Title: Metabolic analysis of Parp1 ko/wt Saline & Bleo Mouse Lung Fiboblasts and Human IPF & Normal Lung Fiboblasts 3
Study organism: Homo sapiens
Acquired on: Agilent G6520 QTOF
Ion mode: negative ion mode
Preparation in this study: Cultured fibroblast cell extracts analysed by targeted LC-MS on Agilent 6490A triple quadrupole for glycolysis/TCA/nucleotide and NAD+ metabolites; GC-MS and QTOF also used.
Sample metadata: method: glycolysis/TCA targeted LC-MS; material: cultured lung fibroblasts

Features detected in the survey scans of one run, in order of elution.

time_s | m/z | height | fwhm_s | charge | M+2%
101 | 427.361 | 6.8e2 | 8 | - | -
101 | 351.226 | 5.0e2 | 7 | - | -
102 | 271.087 | 5.6e2 | 17 | - | -
103 | 305.020 | 1.0e3 | 10 | - | -
103 | 116.969 | 9.5e2 | 16 | - | -
103 | 194.908 | 7.1e2 | 11 | - | -
103 | 1036.063 | 5.8e2 | 8 | - | -
103 | 461.342 | 5.6e2 | 8 | - | -
104 | 709.937 | 5.0e2 | 16 | - | -
104 | 152.936 | 4.9e2 | 5 | - | -
105 | 423.091 | 8.4e2 | 14 | - | -
105 | 174.988 | 6.6e2 | 7 | - | -
105 | 250.037 | 6.4e2 | 12 | - | -
105 | 276.046 | 5.8e2 | 12 | - | -
105 | 380.993 | 5.2e2 | 8 | - | -
105 | 984.981 | 4.8e2 | 10 | - | -
106 | 339.033 | 8.1e2 | 15 | - | -
106 | 253.218 | 6.5e2 | 28 | - | -
106 | 388.135 | 5.1e2 | 10 | - | -
107 | 325.018 | 1.2e3 | 11 | - | -
107 | 345.088 | 1.1e3 | 11 | - | -
107 | 271.083 | 6.6e2 | 12 | - | -
107 | 257.819 | 6.5e2 | 8 | - | -
108 | 327.015 | 7.5e2 | 9 | - | -
108 | 316.059 | 7.2e2 | 7 | - | -
108 | 173.955 | 6.7e2 | 9 | - | -
108 | 989.001 | 5.5e2 | 11 | - | -
110 | 470.255 | 7.7e2 | 22 | - | -
111 | 197.808 | 7.3e2 | 27 | - | -
111 | 253.213 | 5.6e2 | 13 | - | -
112 | 288.908 | 9.8e2 | 17 | - | -
112 | 199.169 | 8.1e2 | 59 | - | -
113 | 194.905 | 8.7e2 | 20 | - | -
113 | 281.249 | 8.5e2 | 6 | - | -
113 | 174.954 | 6.8e2 | 18 | - | -
114 | 487.293 | 7.0e2 | 14 | - | -
114 | 627.554 | 6.3e2 | 6 | - | -
114 | 489.289 | 5.6e2 | 6 | - | -
114 | 255.822 | 5.6e2 | 12 | - | -
115 | 250.040 | 6.0e2 | 16 | - | -
116 | 195.811 | 5.8e2 | 21 | - | -
118 | 571.495 | 8.9e2 | 29 | - | -
118 | 209.932 | 6.4e2 | 12 | - | -
119 | 601.526 | 6.9e2 | 31 | - | -
119 | 423.144 | 6.1e2 | 20 | - | -
119 | 659.539 | 4.8e2 | 11 | - | -
120 | 439.298 | 8.4e2 | 34 | - | -
120 | 166.045 | 7.1e2 | 11 | - | -
120 | 428.353 | 5.7e2 | 29 | - | -
121 | 438.307 | 8.5e2 | 21 | - | -
121 | 627.557 | 6.7e2 | 23 | 1 | -
121 | 705.557 | 5.5e2 | 22 | - | -
121 | 354.851 | 5.0e2 | 7 | - | -
122 | 130.088 | 6.7e2 | 39 | - | -
122 | 462.349 | 6.2e2 | 20 | - | -
122 | 767.539 | 5.1e2 | 24 | - | -
123 | 297.050 | 1.1e3 | 12 | - | -
123 | 395.274 | 8.6e2 | 25 | - | -
123 | 241.062 | 8.2e2 | 6 | - | -
123 | 705.567 | 5.4e2 | 25 | - | -
124 | 136.935 | 6.8e2 | 22 | - | -
124 | 405.312 | 6.5e2 | 6 | - | -
124 | 1008.007 | 6.3e2 | 6 | - | -
124 | 1080.013 | 6.3e2 | 25 | - | -
125 | 683.584 | 7.2e2 | 16 | - | -
125 | 422.149 | 4.7e2 | 9 | - | -
126 | 186.972 | 7.5e2 | 21 | - | -
126 | 573.488 | 4.9e2 | 15 | - | -
127 | 389.290 | 8.6e2 | 36 | - | -
127 | 445.200 | 7.5e2 | 32 | - | -
127 | 623.569 | 6.0e2 | 20 | - | -
127 | 401.330 | 5.0e2 | 8 | - | -
128 | 362.291 | 8.5e2 | 15 | - | -
128 | 305.022 | 7.5e2 | 12 | - | -
128 | 704.564 | 7.3e2 | 25 | - | -
128 | 489.134 | 6.6e2 | 21 | - | -
128 | 253.211 | 6.0e2 | 8 | - | -
129 | 351.231 | 9.5e2 | 30 | - | -
129 | 375.129 | 7.7e2 | 7 | - | -
129 | 123.012 | 5.7e2 | 6 | - | -
129 | 396.345 | 5.4e2 | 5 | - | -
130 | 461.342 | 1.2e3 | 21 | - | -
130 | 289.050 | 7.4e2 | 10 | - | -
130 | 372.301 | 7.4e2 | 19 | - | -
130 | 1176.237 | 6.4e2 | 23 | - | -
131 | 186.974 | 1.0e3 | 12 | - | -
131 | 675.533 | 5.5e2 | 23 | - | -
132 | 208.070 | 6.3e2 | 21 | - | -
132 | 357.931 | 5.1e2 | 10 | - | -
133 | 115.037 | 5.0e2 | 7 | - | -
133 | 192.956 | 4.8e2 | 14 | - | -
134 | 269.246 | 5.3e2 | 10 | - | -
134 | 158.125 | 4.8e2 | 38 | - | -
136 | 683.577 | 6.9e2 | 13 | - | -
136 | 174.990 | 6.2e2 | 12 | - | -
136 | 340.990 | 5.0e2 | 22 | - | -
137 | 205.160 | 1.2e3 | 20 | - | -
137 | 593.978 | 6.0e2 | 20 | - | -
138 | 176.987 | 8.6e2 | 18 | - | -
138 | 299.021 | 7.5e2 | 5 | - | -
